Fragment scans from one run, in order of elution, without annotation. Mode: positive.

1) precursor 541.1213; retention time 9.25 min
M/Z,rel_int
167.0576,2.6
256.2629,4.7
283.0507,2.4
283.2645,2.4
299.0626,5.5
300.0629,7.2
301.0604,7.1
346.9721,3.1
417.0373,2.5
541.1203,100.0

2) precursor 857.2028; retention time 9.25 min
M/Z,rel_int
300.0605,3.6
301.0625,3.5
355.0705,5.1
356.0705,4.8
357.0686,7.0
358.0676,2.5
359.0658,3.2
361.0262,4.2
855.2070,100.0
857.2064,90.7

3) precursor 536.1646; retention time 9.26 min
M/Z,rel_int
167.0557,34.6
225.0433,8.6
239.0948,12.5
281.0512,11.5
299.0617,100.0
300.0631,21.8
301.0602,12.2
344.9767,18.4
359.0277,12.1
415.0374,14.2

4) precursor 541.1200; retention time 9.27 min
M/Z,rel_int
167.0567,2.2
169.0526,0.7
299.0614,3.0
300.0627,2.4
301.0596,6.0
302.0607,1.8
346.9737,1.3
361.0288,0.7
417.0373,0.9
541.1203,100.0

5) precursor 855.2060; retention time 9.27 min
M/Z,rel_int
223.0633,3.8
299.0621,6.3
355.0699,12.6
356.0707,10.8
357.0684,9.4
359.0278,5.4
360.0276,3.6
371.1013,4.3
373.0981,3.8
855.2061,100.0

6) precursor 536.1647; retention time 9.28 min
M/Z,rel_int
149.0453,8.8
167.0555,37.9
239.0949,12.5
281.0514,11.7
299.0616,100.0
300.0625,25.2
301.0605,11.3
344.9758,18.6
359.0287,11.0
415.0367,12.9

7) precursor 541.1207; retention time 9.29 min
M/Z,rel_int
167.0545,1.6
168.0553,0.6
169.0532,0.6
299.0609,2.2
300.0624,1.9
301.0594,3.5
302.0591,1.2
346.9746,1.0
417.0329,0.7
541.1200,100.0

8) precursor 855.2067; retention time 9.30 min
M/Z,rel_int
223.0631,3.8
299.0624,6.0
300.0607,3.9
355.0689,12.4
356.0700,10.4
357.0668,10.5
359.0277,5.7
360.0280,4.6
361.0259,4.2
855.2042,100.0

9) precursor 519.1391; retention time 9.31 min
M/Z,rel_int
167.0559,46.1
225.0426,12.0
239.0946,11.8
281.0521,11.7
283.0305,12.9
299.0621,100.0
300.0619,22.8
301.0599,14.1
344.9775,25.5
359.0298,10.7

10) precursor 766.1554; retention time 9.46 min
M/Z,rel_int
223.0652,35.6
225.0607,24.2
299.0639,31.2
300.0626,25.2
301.0621,22.3
355.0693,23.8
356.0693,22.5
357.0700,44.6
705.1922,19.6
766.1589,100.0

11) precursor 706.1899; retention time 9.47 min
M/Z,rel_int
223.0641,10.3
299.0605,12.4
300.0645,17.1
301.0635,19.6
356.0720,20.8
357.0676,27.7
358.0703,18.3
360.0289,14.5
361.0254,21.2
706.1906,100.0

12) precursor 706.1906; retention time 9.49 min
M/Z,rel_int
286.0139,14.4
299.0639,22.1
301.0612,31.2
355.0697,25.0
356.0713,14.3
357.0648,32.2
358.0684,21.5
360.0306,15.5
362.0242,12.2
706.1899,100.0

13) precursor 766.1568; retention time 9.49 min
M/Z,rel_int
223.0634,14.2
225.0581,7.9
299.0621,16.3
300.0620,9.0
301.0596,12.0
355.0690,11.1
356.0694,13.1
357.0669,15.7
358.0656,7.5
766.1542,100.0

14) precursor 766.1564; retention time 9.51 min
M/Z,rel_int
223.0639,6.5
225.0552,4.4
299.0625,8.6
300.0625,4.4
301.0594,8.0
355.0701,7.0
356.0705,6.8
357.0689,8.8
358.0692,4.1
766.1561,100.0

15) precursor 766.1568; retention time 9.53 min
M/Z,rel_int
223.0641,5.4
225.0606,4.1
299.0615,6.8
300.0624,4.8
301.0601,8.6
355.0707,6.1
356.0705,5.3
357.0664,8.4
358.0694,4.9
766.1568,100.0

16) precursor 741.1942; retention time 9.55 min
M/Z,rel_int
167.0546,100.0
168.0581,14.8
225.0417,50.9
239.0945,73.0
299.0601,43.2
301.0633,16.9
344.9701,16.5
355.0671,20.9
359.0298,49.1
475.0105,16.4

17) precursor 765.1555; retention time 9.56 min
M/Z,rel_int
223.0632,18.2
224.0633,7.7
225.0589,9.1
299.0639,18.5
300.0666,9.1
301.0646,8.2
355.0683,11.3
356.0686,8.5
357.0664,9.5
765.1565,100.0

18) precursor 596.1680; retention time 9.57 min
M/Z,rel_int
167.0556,70.5
239.0942,73.1
285.0099,61.2
286.0124,24.1
299.0621,74.9
303.0186,27.2
310.3056,23.6
355.0719,100.0
356.0716,34.3
418.9964,27.6

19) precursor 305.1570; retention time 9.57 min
M/Z,rel_int
151.0417,4.5
212.2388,15.6
242.0973,4.3
303.1321,4.9
305.1581,100.0

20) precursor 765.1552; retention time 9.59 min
M/Z,rel_int
223.0656,7.6
224.0603,3.7
225.0444,3.9
225.0617,3.4
299.0609,10.9
300.0652,4.6
301.0608,7.3
355.0672,4.4
357.0659,5.4
765.1552,100.0

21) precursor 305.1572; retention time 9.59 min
M/Z,rel_int
189.1651,4.9
305.1576,100.0

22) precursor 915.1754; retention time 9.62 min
M/Z,rel_int
149.0470,6.2
167.0622,8.8
168.0554,9.3
227.0445,6.6
239.0950,15.5
299.0587,6.1
356.0540,6.4
698.0549,8.3
913.2327,6.2
915.1745,100.0

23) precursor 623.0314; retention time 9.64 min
M/Z,rel_int
331.9550,11.7
351.9586,12.0
393.9713,21.2
413.9789,12.0
455.9858,20.6
475.9947,25.6
477.9910,34.5
540.0065,100.0
558.0170,33.7
623.0321,83.5

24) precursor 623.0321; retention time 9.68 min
M/Z,rel_int
331.9518,12.2
393.9716,26.8
413.9788,15.2
455.9881,22.5
475.9921,24.3
477.9893,45.3
540.0063,98.8
541.0067,12.5
558.0196,39.6
623.0322,100.0

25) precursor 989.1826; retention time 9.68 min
M/Z,rel_int
541.1208,2.6
929.2250,100.0
930.2256,92.1
931.2217,77.7
932.2234,42.0
933.2206,19.3
934.2232,6.8
935.2209,2.2
987.1847,1.7
989.1845,5.4

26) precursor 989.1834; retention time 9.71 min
M/Z,rel_int
167.0557,6.9
434.0784,4.1
542.1179,4.9
929.2268,77.1
930.2251,100.0
931.2249,67.2
932.2209,46.5
933.2303,21.7
934.2180,8.6
989.1878,40.4

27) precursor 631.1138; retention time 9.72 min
M/Z,rel_int
416.2022,1.8
483.3746,1.6
629.5543,3.0
631.1140,100.0

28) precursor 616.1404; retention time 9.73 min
M/Z,rel_int
239.0955,18.5
240.0962,16.2
241.0934,16.7
287.0076,18.7
301.0608,21.7
356.0714,19.2
357.0685,37.0
358.0685,26.6
359.0673,14.9
616.1401,100.0

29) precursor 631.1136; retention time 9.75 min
M/Z,rel_int
193.0858,1.9
213.0094,1.7
217.0770,1.9
595.4548,1.8
628.5091,2.3
629.4521,2.0
631.1137,100.0

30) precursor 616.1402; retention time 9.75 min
M/Z,rel_int
167.0559,32.7
239.0949,41.6
240.0961,31.4
241.0924,35.2
287.0075,34.7
301.0598,43.7
356.0714,39.6
357.0677,71.2
358.0685,54.5
616.1416,100.0

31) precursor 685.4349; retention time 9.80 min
M/Z,rel_int
685.4348,100.0

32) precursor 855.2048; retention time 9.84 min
M/Z,rel_int
167.0545,7.9
168.0556,4.6
239.0927,8.9
299.0624,5.7
344.9879,4.2
359.0239,5.3
475.0085,4.4
479.9597,3.9
685.4525,4.4
855.2072,100.0

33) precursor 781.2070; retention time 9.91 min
M/Z,rel_int
299.0613,6.5
301.0608,5.2
355.0694,6.2
357.0667,4.4
358.0620,7.7
359.0685,5.7
361.0277,5.4
375.0762,4.8
779.2056,100.0
781.2057,68.8

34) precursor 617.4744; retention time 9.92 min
M/Z,rel_int
241.0896,12.2
302.0738,7.3
331.9529,10.3
477.9942,15.0
540.0076,37.7
559.5150,100.0
560.5190,21.0
561.5277,10.0
615.5295,12.0
615.5734,7.7

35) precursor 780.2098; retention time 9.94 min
M/Z,rel_int
223.0625,17.2
225.0486,17.8
299.0681,19.5
300.0677,14.7
355.0667,25.1
357.0650,32.9
358.0673,18.6
361.0245,22.5
373.0902,20.9
780.2136,100.0

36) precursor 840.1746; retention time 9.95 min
M/Z,rel_int
299.0630,40.4
300.0641,23.4
301.0593,23.6
355.0703,41.2
356.0712,33.5
357.0681,48.6
358.0663,29.6
361.0270,23.4
373.0960,21.8
840.1758,100.0

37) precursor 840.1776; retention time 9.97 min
M/Z,rel_int
223.0635,23.9
299.0634,32.7
300.0630,18.9
301.0593,21.5
355.0706,32.5
356.0692,20.0
357.0665,44.2
358.0691,22.2
360.0296,17.1
840.1779,100.0

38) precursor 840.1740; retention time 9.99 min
M/Z,rel_int
223.0634,12.8
299.0650,11.4
300.0637,7.1
301.0609,11.0
355.0711,19.3
356.0721,14.2
357.0688,17.5
358.0668,7.0
361.0257,7.2
840.1762,100.0

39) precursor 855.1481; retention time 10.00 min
M/Z,rel_int
98.9217,5.7
205.0409,5.0
234.1214,5.0
239.0946,9.7
355.0583,7.7
371.1046,5.2
385.1825,5.3
855.1497,100.0

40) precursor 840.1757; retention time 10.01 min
M/Z,rel_int
223.0626,8.2
225.0467,5.3
299.0621,10.9
300.0607,8.4
301.0584,8.6
355.0688,14.9
356.0705,12.8
357.0675,14.2
358.0706,6.8
840.1750,100.0

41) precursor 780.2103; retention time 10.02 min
M/Z,rel_int
227.0381,15.4
299.0624,15.0
300.0617,14.3
355.0677,30.0
356.0719,14.2
357.0698,29.8
359.0227,11.3
361.0225,12.4
373.0992,14.8
780.2084,100.0

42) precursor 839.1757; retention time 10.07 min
M/Z,rel_int
223.0632,13.6
225.0508,11.3
298.0871,8.5
299.0645,20.5
300.0636,11.0
355.0672,18.1
356.0717,30.2
357.0657,18.6
373.0862,14.4
839.1751,100.0

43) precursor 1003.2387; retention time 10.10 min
M/Z,rel_int
299.0630,27.0
355.0703,45.7
356.0706,31.0
357.0689,29.4
359.0279,20.6
371.1011,28.3
373.0933,19.2
429.0873,17.0
431.0875,18.1
1003.2441,100.0

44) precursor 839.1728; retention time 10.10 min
M/Z,rel_int
223.0629,11.4
225.0380,7.3
299.0631,11.4
300.0648,8.8
355.0665,23.8
356.0755,9.0
357.0692,14.7
359.0283,7.7
375.0785,8.4
839.1740,100.0

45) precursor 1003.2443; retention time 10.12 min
M/Z,rel_int
299.0629,18.1
355.0703,40.1
356.0710,27.5
357.0688,19.9
359.0284,18.8
371.1009,18.6
372.1022,12.4
373.0962,11.0
429.0898,14.7
1003.2446,100.0

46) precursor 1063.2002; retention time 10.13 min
M/Z,rel_int
355.0674,2.6
541.1253,4.4
1003.2441,100.0
1004.2443,89.0
1005.2442,79.9
1006.2474,53.6
1007.2446,28.7
1008.2385,11.3
1061.2054,5.0
1063.1970,10.4

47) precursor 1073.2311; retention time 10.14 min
M/Z,rel_int
467.1053,21.9
507.0950,35.0
541.1224,100.0
542.1226,44.7
543.1227,23.2
615.1414,26.9
1003.2422,36.8
1004.2409,39.0
1005.2383,39.4
1006.2388,25.2

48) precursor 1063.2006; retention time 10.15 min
M/Z,rel_int
541.1193,3.3
543.1196,3.2
1003.2455,100.0
1004.2462,92.8
1005.2402,89.1
1006.2439,58.9
1007.2379,32.9
1008.2457,12.1
1009.2399,2.9
1063.2031,14.8

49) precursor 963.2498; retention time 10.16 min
M/Z,rel_int
167.0566,52.7
225.0427,35.4
239.0951,88.7
299.0631,100.0
300.0623,27.9
355.0695,54.3
356.0738,18.8
359.0284,71.3
360.0292,31.9
429.0896,42.6

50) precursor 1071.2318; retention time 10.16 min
M/Z,rel_int
433.0784,19.1
507.0986,38.1
541.1238,100.0
542.1261,54.4
543.1188,29.9
582.1207,18.1
615.1379,27.6
1003.2429,34.4
1004.2468,48.9
1005.2383,36.5

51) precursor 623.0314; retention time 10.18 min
M/Z,rel_int
331.9539,9.6
393.9718,22.4
413.9719,13.8
415.9736,10.8
455.9886,17.0
475.9970,27.1
477.9900,36.6
540.0082,81.2
558.0198,25.4
623.0322,100.0

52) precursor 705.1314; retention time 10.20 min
M/Z,rel_int
133.9867,3.5
206.8932,3.4
213.0050,3.6
218.0473,4.6
227.1204,3.4
319.2600,3.4
360.0298,3.5
587.5316,3.8
703.5334,3.8
705.1320,100.0

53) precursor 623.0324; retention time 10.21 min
M/Z,rel_int
331.9538,13.8
351.9591,13.5
393.9701,23.5
413.9776,18.4
455.9876,19.7
475.9929,26.6
477.9888,39.2
540.0063,94.3
558.0145,24.6
623.0327,100.0

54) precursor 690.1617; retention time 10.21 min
M/Z,rel_int
167.0559,24.6
225.0433,25.3
239.0964,31.4
241.0921,25.5
357.0677,25.4
359.0281,28.1
360.0287,38.0
361.0268,65.1
362.0273,31.8
690.1580,100.0

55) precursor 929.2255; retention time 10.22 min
M/Z,rel_int
167.0564,5.3
223.0662,3.4
239.0943,9.2
240.0905,3.4
299.0647,3.0
356.0710,3.0
475.0058,3.5
478.9743,2.4
495.0150,3.1
929.2261,100.0

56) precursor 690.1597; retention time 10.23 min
M/Z,rel_int
167.0558,20.6
225.0437,19.8
239.0950,24.6
357.0683,21.0
359.0281,28.4
360.0297,29.1
361.0272,50.4
362.0276,28.3
431.0864,20.6
690.1592,100.0

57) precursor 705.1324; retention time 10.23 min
M/Z,rel_int
127.0642,3.5
339.2142,3.3
345.1645,3.2
705.1357,100.0

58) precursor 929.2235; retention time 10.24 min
M/Z,rel_int
167.0560,8.4
223.0665,3.5
225.0435,6.0
239.0903,13.0
240.0955,6.0
301.0470,3.3
476.9958,2.8
479.9676,3.0
480.9543,2.9
929.2259,100.0

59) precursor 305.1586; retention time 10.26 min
M/Z,rel_int
129.9930,5.1
212.2361,14.5
303.3045,4.4
305.1566,100.0

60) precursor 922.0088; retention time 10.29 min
M/Z,rel_int
167.0551,57.4
221.0836,17.3
225.0446,27.2
239.0943,69.3
240.0949,19.7
355.0768,25.3
415.0347,23.9
419.0008,17.6
534.9709,32.2
922.0094,100.0

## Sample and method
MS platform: maXis
Run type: blank
Method: positive ESI, C18, maXis qTOF
Study: BileAcid - AnimalExtracts 88 positive
Keywords: bile acid, animal extract
